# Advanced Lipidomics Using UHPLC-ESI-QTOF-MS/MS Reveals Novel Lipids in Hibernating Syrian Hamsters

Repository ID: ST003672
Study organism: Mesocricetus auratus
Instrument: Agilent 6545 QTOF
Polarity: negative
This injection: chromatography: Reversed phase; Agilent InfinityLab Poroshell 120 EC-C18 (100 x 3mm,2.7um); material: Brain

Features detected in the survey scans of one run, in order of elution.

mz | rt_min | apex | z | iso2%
151.995 | 9.20 | 9.8e2 | - | -
1039.587 | 9.21 | 1.6e3 | - | -
740.523 | 9.22 | 1.0e3 | - | -
811.529 | 9.22 | 2.0e3 | - | -
187.097 | 9.22 | 6.3e2 | - | -
892.529 | 9.23 | 1.7e3 | 1 | -
840.609 | 9.23 | 1.5e3 | 1 | -
888.623 | 9.23 | 1.3e3 | 1 | 23
673.517 | 9.23 | 1.2e3 | - | -
152.992 | 9.24 | 1.8e3 | - | -
787.567 | 9.24 | 6.6e2 | - | -
697.517 | 9.24 | 3.0e3 | 1 | -
387.025 | 9.24 | 6.3e2 | - | -
297.152 | 9.24 | 5.9e2 | - | -
61.989 | 9.24 | 1.4e3 | - | -
812.535 | 9.24 | 8.0e2 | - | -
110.007 | 9.25 | 6.6e2 | - | -
470.279 | 9.25 | 6.2e2 | - | -
396.392 | 9.26 | 1.4e3 | - | -
974.532 | 9.26 | 7.5e2 | - | -
810.526 | 9.27 | 3.3e3 | - | -
791.595 | 9.27 | 6.8e2 | - | -
715.972 | 9.28 | 6.0e2 | - | -
812.603 | 9.28 | 3.5e3 | - | -
892.606 | 9.28 | 2.0e3 | - | -
840.582 | 9.29 | 2.3e3 | - | -
869.615 | 9.29 | 8.4e2 | - | -
791.604 | 9.29 | 6.8e2 | - | -
974.608 | 9.29 | 6.3e2 | - | -
772.590 | 9.29 | 6.1e2 | - | -
893.609 | 9.29 | 1.4e3 | - | -
728.594 | 9.29 | 9.2e2 | - | -
868.611 | 9.30 | 1.7e3 | - | -
813.606 | 9.30 | 1.7e3 | 1 | -
841.586 | 9.30 | 1.0e3 | - | -
811.606 | 9.30 | 9.9e2 | - | -
650.541 | 9.33 | 8.9e2 | - | -
580.395 | 9.34 | 1.5e3 | - | -
582.525 | 9.34 | 1.2e3 | - | -
722.504 | 9.34 | 6.6e2 | - | -
